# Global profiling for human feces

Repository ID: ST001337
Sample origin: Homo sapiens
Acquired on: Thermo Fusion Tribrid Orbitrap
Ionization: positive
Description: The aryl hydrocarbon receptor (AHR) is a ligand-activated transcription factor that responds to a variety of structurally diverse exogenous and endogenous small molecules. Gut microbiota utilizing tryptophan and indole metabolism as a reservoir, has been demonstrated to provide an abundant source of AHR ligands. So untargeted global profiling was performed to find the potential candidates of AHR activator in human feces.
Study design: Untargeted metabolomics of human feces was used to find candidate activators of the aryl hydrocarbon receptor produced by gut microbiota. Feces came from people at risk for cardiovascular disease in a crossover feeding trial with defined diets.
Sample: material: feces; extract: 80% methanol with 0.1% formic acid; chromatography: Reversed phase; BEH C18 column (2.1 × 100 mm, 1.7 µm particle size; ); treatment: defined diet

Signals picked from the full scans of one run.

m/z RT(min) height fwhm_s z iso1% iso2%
329.2071 4.61 1.2e6 8 1 20 -
169.0762 4.61 9.7e4 5 - - -
289.2066 4.63 5.3e5 7 2 28 -
209.0921 4.63 1.3e5 28 - - -
273.1921 4.65 3.2e5 6 - - -
304.1655 4.65 2.2e5 5 - - -
591.4218 4.65 2.0e5 6 - - -
249.1598 4.65 1.0e5 13 - - -
285.1445 4.65 1.0e5 13 - - -
164.1071 4.65 1.0e5 55 - - -
157.0973 4.65 9.9e4 22 - - -
255.1591 4.67 6.8e5 6 - - -
371.1968 4.67 2.3e5 6 - - -
305.1495 4.67 1.8e5 9 - - -
349.1394 4.67 1.6e5 22 - - -
266.1751 4.67 1.5e5 6 - - -
312.6893 4.67 1.5e5 5 - - -
313.1393 4.67 1.5e5 9 - - -
346.1650 4.67 1.4e5 6 - - -
90.5073 4.67 1.1e5 52 - - -
214.0863 4.69 2.0e6 6 1 12 -
172.0969 4.69 1.3e6 7 - - -
302.2074 4.69 4.2e5 7 - - -
282.1336 4.69 3.3e5 8 - - -
345.0968 4.69 2.8e5 8 - - -
168.0808 4.69 2.7e5 5 - - -
362.2074 4.69 1.8e5 7 - - -
143.0730 4.69 1.7e5 5 - - -
331.1288 4.69 1.6e5 22 - - -
243.1339 4.69 1.6e5 5 - - -
271.6684 4.69 1.3e5 13 - - -
183.0917 4.69 1.2e5 6 - - -
170.0965 4.69 9.6e4 18 - - -
256.6631 4.71 8.4e5 8 2 27 -
239.1390 4.71 7.2e5 7 - - -
289.1183 4.71 7.1e5 6 - - -
428.2490 4.71 5.7e5 6 - - -
320.1856 4.71 3.9e5 5 - - -
333.1808 4.71 3.5e5 7 - - -
218.1751 4.71 2.4e5 7 - - -
319.1539 4.71 2.1e5 3 - - -
512.3193 4.71 1.4e5 7 - - -
354.2021 4.71 1.2e5 5 - - -
411.2225 4.72 1.1e6 6 - - -
170.1176 4.72 5.3e5 10 - - -
433.2044 4.72 3.6e5 5 - - -
247.1441 4.72 2.1e5 7 - - -
158.9615 4.72 1.4e5 45 - - -
346.1971 4.72 1.2e5 7 - - -
119.0493 4.72 1.0e5 6 - - -
227.0816 4.74 3.4e5 5 - - -
461.2606 4.74 1.0e5 5 - - -
331.2227 4.76 1.2e6 6 1 13 -
257.1284 4.76 3.1e5 7 - - -
351.1551 4.76 2.1e5 6 - - -
256.1332 4.76 1.3e5 6 - - -
263.0915 4.76 1.3e5 59 - - -
311.1965 4.76 1.2e5 10 - - -
201.1235 4.76 9.5e4 7 - - -
349.1758 4.78 8.5e5 6 1 22 -
309.0970 4.78 8.3e5 7 - - -
358.6787 4.78 6.9e5 7 2 40 -
162.0552 4.78 3.2e5 7 - - -
335.1602 4.78 3.1e5 11 - - -
340.6682 4.78 2.9e5 7 - - -
280.1544 4.78 2.6e5 8 - - -
347.1237 4.78 2.1e5 6 - - -
348.1554 4.78 1.9e5 6 - - -
283.1078 4.78 1.5e5 7 - - -
291.1704 4.78 1.5e5 13 - - -
273.2174 4.78 1.3e5 5 - - -
376.2230 4.78 9.4e4 5 - - -
205.0496 4.78 9.3e4 5 - - -
159.0442 4.80 1.8e6 7 1 10 -
349.6734 4.80 6.8e5 7 2 28 -
139.0392 4.80 2.3e5 8 - - -
299.1715 4.80 1.2e5 5 - - -
131.0494 4.80 1.1e5 11 - - -
193.0496 4.80 1.1e5 41 - - -
333.1333 4.82 7.5e5 6 - - -
307.1653 4.82 7.4e5 11 1 17 -
297.1122 4.82 4.7e5 5 - - -
119.0858 4.82 4.0e5 8 - - -
145.0053 4.82 3.8e5 6 - - -
201.1122 4.82 3.5e5 5 - - -
218.9866 4.82 3.2e5 6 - - -
137.0963 4.82 2.7e5 7 - - -
315.1228 4.82 2.0e5 5 - - -
242.0160 4.82 2.0e5 6 - - -
219.9851 4.82 1.4e5 5 - - -
365.2072 4.82 1.2e5 11 - - -
163.0158 4.82 1.1e5 5 - - -
315.1914 4.82 1.1e5 6 - - -
226.9933 4.82 9.2e4 5 - - -
180.9819 4.84 6.6e5 6 - - -
248.1646 4.84 5.5e5 7 - - -
182.9789 4.84 4.3e5 6 - - -
273.1234 4.84 4.0e5 7 - - -
240.0189 4.84 3.0e5 5 - - -
183.1017 4.84 2.8e5 8 - - -
217.9881 4.84 2.8e5 6 - - -
265.1434 4.84 1.9e5 9 - - -
419.0039 4.84 1.9e5 7 - - -
324.1918 4.84 1.7e5 15 - - -
421.0010 4.84 1.6e5 6 - - -
313.6791 4.84 1.3e5 7 - - -
238.5013 4.84 1.3e5 5 - - -
371.1239 4.84 1.3e5 6 - - -
242.1388 4.84 1.1e5 11 - - -
287.1602 4.84 9.7e4 5 - - -
175.0754 4.84 9.4e4 145 - - -
245.1285 4.86 4.5e5 6 - - -
176.0707 4.86 3.5e5 8 - - -
228.1020 4.86 2.7e5 7 - - -
416.0455 4.86 2.4e5 7 - - -
255.0976 4.86 2.2e5 5 - - -
414.0485 4.86 2.1e5 8 - - -
289.2121 4.86 1.1e5 13 - - -
251.1643 4.88 1.1e6 5 1 16 -
233.1537 4.88 7.1e5 5 - - -
175.1118 4.88 1.4e5 23 - - -
178.2801 4.88 1.4e5 8 - - -
191.1431 4.88 1.1e5 6 - - -
252.0867 4.88 9.4e4 31 - - -
281.1497 4.90 3.8e5 17 - - -
462.2911 4.90 3.0e5 7 - - -
467.2466 4.90 1.3e5 5 - - -
215.0916 4.90 1.1e5 12 - - -
353.1708 4.90 1.0e5 28 - - -
203.0814 4.90 1.0e5 5 - - -
118.0654 4.92 2.0e6 7 1 8 -
275.1027 4.92 1.3e6 6 - - -
282.1085 4.92 1.2e6 5 - - -
393.2095 4.92 7.5e5 5 - - -
363.1915 4.92 7.5e5 7 1 20 -
287.0114 4.92 3.9e5 7 - - -
209.0809 4.92 3.8e5 9 - - -
407.7555 4.92 3.5e5 6 2 37 -
144.0096 4.92 3.4e5 9 - - -
437.0432 4.92 3.2e5 5 - - -
224.1282 4.92 3.0e5 12 - - -
221.0809 4.92 2.5e5 10 - - -
274.1439 4.92 2.3e5 7 - - -
431.2210 4.92 2.2e5 6 - - -
445.2646 4.92 2.1e5 7 - - -
160.1334 4.92 1.7e5 6 - - -
266.1751 4.92 1.5e5 8 - - -
333.1446 4.92 1.2e5 14 - - -
301.1182 4.92 1.2e5 19 - - -
219.1380 4.92 1.1e5 24 - - -
103.0545 4.92 1.0e5 38 - - -
391.1865 4.94 8.7e5 12 1 19 -
129.0548 4.94 6.7e5 174 - - -
136.0233 4.94 6.2e5 10 - - -
211.0390 4.94 6.1e5 6 2 27 -
132.0446 4.94 5.6e5 6 - - -
145.0287 4.94 5.3e5 10 - - -
421.0709 4.94 3.6e5 5 - - -
193.0627 4.94 2.8e5 6 - - -
178.2807 4.94 2.7e5 10 - - -
169.0762 4.94 2.6e5 7 - - -
291.9903 4.94 2.6e5 6 - - -
274.2014 4.94 1.8e5 5 - - -
352.1392 4.94 1.8e5 6 - - -
365.2436 4.94 1.7e5 7 - - -
367.1864 4.94 1.2e5 7 - - -
265.1547 4.94 9.6e4 9 - - -
277.1071 4.94 9.6e4 15 - - -
231.1129 4.96 1.1e6 7 1 12 -
349.1759 4.96 8.7e5 7 - - -
240.1232 4.96 2.8e5 13 - - -
158.0965 4.96 2.7e5 8 - - -
153.0148 4.96 2.1e5 8 - - -
368.1494 4.96 2.0e5 5 - - -
302.1499 4.96 1.8e5 8 - - -
293.1860 4.96 1.6e5 9 - - -
195.1016 4.96 1.3e5 36 - - -
230.0125 4.96 1.2e5 8 - - -
190.1075 4.96 9.7e4 49 - - -
331.2228 4.98 9.9e5 7 1 16 -
402.2336 4.98 3.7e5 5 - - -
289.1548 4.98 1.7e5 10 - - -
307.1289 4.98 1.2e5 12 - - -
133.5207 4.98 9.9e4 7 - - -
148.0758 5.00 9.9e5 12 1 12 -
305.1496 5.00 5.1e5 6 - - -
243.1340 5.00 3.4e5 9 - - -
328.1966 5.00 3.3e5 5 - - -
239.1179 5.00 2.1e5 7 - - -
283.1752 5.00 2.1e5 7 - - -
187.0966 5.00 1.4e5 15 - - -
303.1915 5.00 1.2e5 12 - - -
208.1333 5.00 1.1e5 6 - - -
317.1859 5.00 9.5e4 16 - - -
254.0481 5.02 1.3e6 5 - - -
414.2236 5.02 1.6e5 5 - - -
323.1966 5.02 1.1e5 12 - - -
253.1434 5.02 1.1e5 24 - - -
347.1237 5.04 3.7e5 5 - - -
377.1707 5.04 3.1e5 6 - - -
321.1445 5.04 2.7e5 8 - - -
335.1237 5.04 2.0e5 5 - - -
260.0952 5.04 1.2e5 40 - - -
342.2387 5.04 1.1e5 7 - - -
319.1652 5.04 9.5e4 19 - - -
279.1703 5.06 1.6e6 6 1 15 -
316.6843 5.06 3.2e5 12 - - -
303.1339 5.06 1.6e5 8 - - -
455.2292 5.06 1.6e5 5 - - -
349.1869 5.06 1.5e5 7 - - -
362.2173 5.06 1.2e5 8 - - -
272.0917 5.06 1.2e5 7 - - -
355.1863 5.06 1.1e5 43 - - -
275.0914 5.06 9.3e4 41 - - -
205.1700 5.08 9.7e5 7 1 14 -
193.1223 5.08 5.1e5 8 - - -
244.1180 5.08 4.4e5 7 - - -
159.0442 5.08 2.4e5 8 - - -
333.1333 5.08 1.2e5 5 - - -
236.1645 5.08 1.1e5 7 - - -
258.1336 5.08 1.1e5 12 - - -
155.1068 5.08 9.6e4 74 - - -
291.6553 5.10 2.1e5 6 - - -
477.2309 5.12 1.0e6 6 - - -
388.2542 5.12 5.5e5 6 - - -
201.1962 5.12 3.8e5 7 - - -
371.2276 5.12 3.1e5 6 - - -
183.0918 5.12 2.5e5 7 - - -
304.2118 5.12 1.6e5 6 - - -
218.9866 5.12 1.5e5 6 - - -
327.1703 5.12 1.2e5 6 - - -
347.1125 5.12 1.2e5 9 - - -
217.9881 5.12 1.1e5 5 - - -
253.1911 5.12 1.1e5 5 - - -
285.1446 5.12 9.8e4 9 - - -
455.2488 5.14 2.1e6 5 1 22 -
269.1747 5.14 9.8e5 6 1 15 -
315.0863 5.14 2.6e5 8 - - -
413.1919 5.14 2.5e5 5 - - -
321.1809 5.14 2.5e5 7 - - -
223.1441 5.14 1.8e5 8 - - -
324.1919 5.14 1.8e5 6 - - -
293.1021 5.14 1.3e5 26 - - -
258.1126 5.14 1.1e5 6 - - -
175.1482 5.14 9.6e4 21 - - -
208.0968 5.16 1.7e6 7 1 12 -
180.1019 5.16 1.3e6 6 - - -
226.1074 5.16 1.2e6 6 - - -
313.1546 5.16 4.3e5 6 - - -
198.1125 5.16 4.3e5 8 - - -
125.0963 5.16 3.9e5 6 - - -
207.0652 5.16 2.8e5 9 - - -
246.1337 5.16 9.4e4 8 - - -
325.1546 5.17 6.2e5 6 1 21 -
153.0911 5.17 3.3e5 8 - - -
190.0499 5.17 3.3e5 8 - - -
315.1339 5.17 1.7e5 6 - - -
257.0808 5.17 1.4e5 11 - - -
371.1966 5.17 1.0e5 5 - - -
188.0343 5.17 9.5e4 6 - - -
184.0969 5.19 7.8e5 13 - - -
153.0548 5.19 4.4e5 13 - - -
245.1860 5.19 3.5e5 7 - - -
214.1438 5.19 2.6e5 7 - - -
261.1598 5.19 1.7e5 9 - - -
282.1086 5.19 1.1e5 6 - - -
144.0095 5.21 1.7e5 7 - - -
266.1388 5.21 1.5e5 9 - - -
203.1467 5.21 1.4e5 8 - - -
202.0863 5.21 1.0e5 13 - - -
354.1449 5.23 1.4e6 5 1 23 -
506.3174 5.23 7.0e5 6 1 31 -
323.1602 5.23 5.9e5 5 - - -
128.0497 5.23 4.5e5 7 - - -
489.2909 5.23 3.3e5 8 - - -
145.0286 5.23 3.2e5 7 - - -
306.6550 5.23 2.8e5 5 - - -
136.0233 5.23 2.6e5 7 - - -
214.0475 5.23 2.3e5 6 - - -
274.2014 5.23 1.8e5 6 - - -
511.2730 5.23 1.8e5 6 - - -
287.0115 5.23 1.7e5 5 - - -
327.2025 5.23 1.4e5 7 - - -
339.1550 5.23 1.2e5 19 - - -
132.0657 5.23 1.0e5 119 - - -
132.0446 5.23 9.5e4 6 - - -
251.1026 5.23 9.4e4 7 - - -
512.3194 5.25 2.3e5 8 - - -
123.1170 5.25 2.1e5 13 - - -
333.1808 5.25 1.9e5 13 - - -
169.1224 5.25 1.2e5 38 - - -
267.1203 5.27 1.0e6 5 - - -
118.0654 5.27 7.5e5 9 - - -
235.1693 5.27 6.5e5 5 - - -
79.0545 5.27 5.6e5 8 - - -
245.1384 5.27 5.0e5 5 - - -
129.0912 5.27 4.3e5 9 - - -
223.1693 5.27 3.3e5 6 - - -
253.1799 5.27 2.8e5 6 - - -
173.0962 5.27 1.3e5 5 - - -
373.2447 5.27 1.1e5 12 - - -
181.1224 5.29 1.6e6 5 1 10 -
345.2384 5.29 1.3e6 8 1 19 -
417.2022 5.29 1.3e6 5 1 26 -
256.6632 5.29 9.4e5 9 2 23 -
93.0702 5.29 9.0e5 7 - - -
135.1170 5.29 8.5e5 6 - - -
145.1014 5.29 5.9e5 7 - - -
149.0962 5.29 5.0e5 8 - - -
131.0857 5.29 4.6e5 7 - - -
253.1183 5.29 2.7e5 7 - - -
153.5544 5.29 1.5e5 6 - - -
217.1588 5.29 1.1e5 5 - - -
193.1224 5.31 1.3e6 6 1 11 -
437.2359 5.31 8.5e5 5 1 17 -
321.1445 5.31 6.3e5 7 - - -
147.1170 5.31 4.3e5 7 - - -
330.2388 5.31 2.9e5 7 - - -
245.1285 5.31 2.4e5 7 - - -
453.2099 5.31 2.2e5 6 - - -
164.1435 5.31 1.7e5 7 - - -
365.2072 5.31 1.2e5 16 - - -
276.2170 5.31 1.2e5 7 - - -
165.1275 5.31 1.1e5 9 - - -
136.0759 5.33 7.5e5 7 - - -
272.1129 5.33 5.8e5 5 - - -
209.0809 5.33 4.0e5 6 - - -
219.0652 5.33 3.3e5 6 - - -
237.0758 5.33 3.1e5 6 - - -
191.0703 5.33 2.8e5 7 - - -
342.2023 5.33 2.0e5 7 - - -
167.1068 5.33 1.9e5 76 - - -
354.2388 5.33 1.0e5 6 - - -
298.6737 5.33 9.8e4 26 - - -
274.1075 5.33 9.2e4 9 - - -
164.0707 5.35 6.2e5 6 - - -
472.2753 5.35 3.5e5 9 1 22 -
254.1387 5.35 1.4e5 6 - - -
477.2308 5.35 1.2e5 5 - - -
302.2073 5.35 1.1e5 5 - - -
431.2176 5.35 9.7e4 6 - - -
446.2596 5.37 4.7e5 5 - - -
262.1649 5.37 1.4e5 8 - - -
244.1544 5.37 1.4e5 5 - - -
307.0812 5.37 1.3e5 5 - - -
177.0911 5.37 1.1e5 98 - - -
89.5070 5.39 1.2e6 112 - - -
322.2012 5.39 7.2e5 7 - - -
309.1808 5.39 6.3e5 7 1 15 -
207.0652 5.39 4.6e5 8 - - -
315.0863 5.39 4.0e5 7 - - -
455.2488 5.39 3.3e5 8 - - -
343.1651 5.39 3.1e5 6 - - -
311.1025 5.39 2.7e5 3 - - -
308.2220 5.39 1.3e5 5 - - -
198.1277 5.39 9.4e4 5 - - -
106.0654 5.41 3.4e5 12 - - -
323.1966 5.41 1.8e5 8 - - -
135.0572 5.41 1.6e5 8 - - -
116.0259 5.41 1.5e5 5 - - -
127.5340 5.41 1.4e5 6 - - -
461.2284 5.43 7.2e5 5 1 26 -
277.1184 5.43 3.1e5 7 - - -
297.1081 5.43 1.7e5 4 - - -
341.1707 5.43 1.4e5 9 - - -
198.0761 5.43 1.2e5 33 - - -
134.0627 5.45 4.4e5 7 - - -
256.1180 5.45 2.7e5 6 - - -
134.0642 5.45 1.1e5 9 - - -
361.1394 5.45 9.9e4 7 - - -
119.0858 5.47 2.1e6 6 - - -
195.1380 5.47 1.8e6 7 1 12 -
91.0545 5.47 1.5e6 8 1 5 -
133.1014 5.47 1.1e6 14 1 8 -
213.1486 5.47 9.8e5 9 1 13 -
225.1122 5.47 9.6e5 7 1 14 -
207.1016 5.47 9.4e5 7 1 13 -
165.0911 5.47 8.2e5 7 - - -
177.1275 5.47 7.3e5 8 - - -
161.0962 5.47 5.9e5 8 - - -
521.2572 5.47 5.7e5 7 1 25 -
243.1228 5.47 4.6e5 6 - - -
137.0963 5.47 4.5e5 8 - - -
189.0911 5.47 4.3e5 7 - - -
149.1326 5.47 4.1e5 8 - - -
107.0858 5.47 4.1e5 12 - - -
134.0620 5.47 3.6e5 9 - - -
134.0633 5.47 2.9e5 8 - - -
372.2230 5.47 2.9e5 5 - - -
265.1044 5.47 2.7e5 6 - - -
117.0701 5.47 2.7e5 8 - - -
147.0806 5.47 2.1e5 8 - - -
159.1169 5.47 2.1e5 7 - - -
359.2290 5.47 1.4e5 7 - - -
499.2753 5.49 1.7e6 7 1 24 -
148.0759 5.49 1.3e6 6 1 10 -
357.0970 5.49 2.1e5 5 - - -
269.1146 5.49 2.1e5 5 - - -
290.1963 5.49 1.9e5 6 - - -
230.1751 5.49 1.7e5 7 - - -
